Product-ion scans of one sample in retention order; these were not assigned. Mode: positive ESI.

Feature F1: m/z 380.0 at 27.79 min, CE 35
312.0 100

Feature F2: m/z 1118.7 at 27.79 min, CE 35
668.4 63
682.5 76
960.4 100
1100.9 31

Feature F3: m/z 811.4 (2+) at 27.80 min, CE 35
308.3 4
666.3 12
667.1 4
680.4 61
681.5 4
722.5 5
723.1 13
728.1 7
736.7 100
737.5 31
788.3 16
789.0 9
793.7 12
801.8 3
994.5 4
1065.8 6
1066.6 8
1164.6 9
1165.6 17
1166.6 8
1221.6 4
1222.6 9

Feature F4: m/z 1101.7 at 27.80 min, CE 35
339.2 5
485.3 17
486.3 8
504.3 5
536.4 3
598.3 5
607.3 12
647.3 27
665.3 100
745.3 3
859.3 3
891.5 5
892.4 4
970.5 8
988.5 5
1043.5 21
1073.5 3
1083.5 30

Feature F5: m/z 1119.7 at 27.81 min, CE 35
392.8 62
812.0 56
834.1 87
848.3 67
935.8 100
989.4 76

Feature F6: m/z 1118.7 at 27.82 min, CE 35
393.1 55
454.9 33
505.3 28
779.3 28
911.0 76
954.3 100
956.3 31
1070.4 99

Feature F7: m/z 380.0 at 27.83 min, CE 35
311.9 100

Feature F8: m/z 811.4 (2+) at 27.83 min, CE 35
666.3 16
680.1 61
681.0 14
722.8 21
728.2 6
736.3 53
737.2 100
788.2 25
789.0 4
793.3 8
794.0 8
801.8 8
994.5 5
1065.5 10
1066.5 8
1164.5 19
1165.6 15
1166.7 6
1221.6 7
1222.6 7

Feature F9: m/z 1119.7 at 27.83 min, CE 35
419.1 16
609.6 8
613.2 19
654.9 21
760.3 13
810.4 38
837.5 35
891.4 9
964.0 10
973.0 9
1022.5 14
1086.1 100
1098.5 83
1101.4 29

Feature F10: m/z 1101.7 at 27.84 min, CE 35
339.2 6
485.2 13
486.2 10
504.3 4
607.3 9
632.3 4
647.4 24
665.3 100
834.3 4
892.3 6
970.4 5
988.4 4
1043.5 13
1083.6 26

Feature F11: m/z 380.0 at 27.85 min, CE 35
311.9 100

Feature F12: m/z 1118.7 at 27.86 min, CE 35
750.5 6
767.0 6
785.5 55
948.0 16
976.4 25
1082.2 67
1087.0 100

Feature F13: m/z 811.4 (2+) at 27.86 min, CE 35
308.3 3
666.1 16
666.9 5
680.1 71
681.0 17
722.6 17
723.4 5
727.8 6
728.6 4
736.3 70
737.0 100
788.2 25
789.0 5
793.3 10
794.1 8
801.8 11
994.4 6
1065.5 14
1066.6 8
1164.5 25
1165.6 18
1166.6 6
1221.6 11
1222.5 6

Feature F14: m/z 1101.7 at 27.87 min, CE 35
339.2 5
485.3 18
486.4 8
504.3 4
514.2 4
598.4 3
607.4 9
647.4 34
665.3 100
745.2 3
891.4 8
892.5 5
970.4 6
988.4 5
1043.5 17
1083.5 37

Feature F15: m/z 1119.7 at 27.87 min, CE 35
665.6 52
719.3 91
837.4 51
1009.8 100
1060.4 41
1091.6 56

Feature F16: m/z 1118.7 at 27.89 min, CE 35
957.0 100

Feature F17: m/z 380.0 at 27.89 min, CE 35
311.9 100

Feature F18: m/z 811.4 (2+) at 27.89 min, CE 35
666.2 12
666.9 4
679.8 15
680.5 47
722.9 14
727.8 3
736.7 100
737.5 25
788.2 17
788.9 6
793.7 12
994.5 4
995.5 3
1065.4 5
1066.6 6
1164.5 10
1165.5 14
1166.6 6
1221.6 5
1222.6 9
1223.7 4

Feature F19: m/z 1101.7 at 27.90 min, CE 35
339.2 9
391.4 3
485.4 20
486.3 7
504.3 6
598.3 3
607.2 11
632.4 3
647.3 30
665.3 100
745.2 4
891.5 10
892.5 5
970.4 6
988.4 3
1043.4 19
1073.5 3
1083.1 6
1083.7 26

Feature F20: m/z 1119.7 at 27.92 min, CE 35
470.4 36
588.8 41
654.3 9
816.6 22
863.5 25
894.2 100
962.7 42
1003.0 20
1091.8 15

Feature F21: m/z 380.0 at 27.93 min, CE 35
311.9 100

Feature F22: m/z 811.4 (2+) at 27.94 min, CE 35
666.2 18
680.1 60
681.0 11
722.7 21
723.6 3
728.0 8
736.3 54
737.0 100
738.0 6
788.2 19
788.9 4
793.0 6
794.1 8
802.2 4
994.5 6
995.5 5
1065.5 8
1066.4 9
1164.5 17
1165.5 16
1166.5 4
1221.6 7
1222.7 9

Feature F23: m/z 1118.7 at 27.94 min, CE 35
413.1 30
427.2 100
938.6 37
956.8 17
1034.4 23
1097.8 99

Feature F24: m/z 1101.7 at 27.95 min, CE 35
339.2 5
391.3 4
485.3 19
486.3 7
504.1 4
607.4 7
647.3 23
665.3 100
891.4 7
892.3 7
970.4 5
988.5 4
1043.5 20
1073.5 4
1083.7 26

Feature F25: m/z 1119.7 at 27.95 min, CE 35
344.2 33
576.3 67
760.0 100
816.7 60
1046.9 51
1078.4 55
1101.1 32

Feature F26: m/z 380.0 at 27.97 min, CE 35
312.0 100

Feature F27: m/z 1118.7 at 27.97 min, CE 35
577.4 50
666.7 55
793.3 34
876.5 56
894.5 14
900.1 35
956.6 19
1052.5 100
1088.7 9

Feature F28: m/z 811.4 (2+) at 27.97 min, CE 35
308.2 4
666.1 19
667.0 4
680.1 72
681.0 11
722.6 17
723.5 3
727.9 6
736.3 69
737.0 100
737.9 5
780.3 3
788.2 25
789.0 8
793.2 8
794.0 8
802.0 6
994.4 5
1065.5 11
1066.5 7
1164.5 22
1165.6 20
1166.7 4
1221.6 8
1222.6 6

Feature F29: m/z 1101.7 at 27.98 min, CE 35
339.3 6
391.3 4
485.4 20
486.3 6
504.3 5
598.2 3
607.3 8
632.4 4
647.4 31
665.2 100
891.4 8
892.5 4
970.5 6
988.5 4
1043.5 18
1083.5 32

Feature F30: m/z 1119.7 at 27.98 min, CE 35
376.6 23
642.5 94
740.5 99
829.9 100
1013.0 43
1033.1 94
1087.5 73
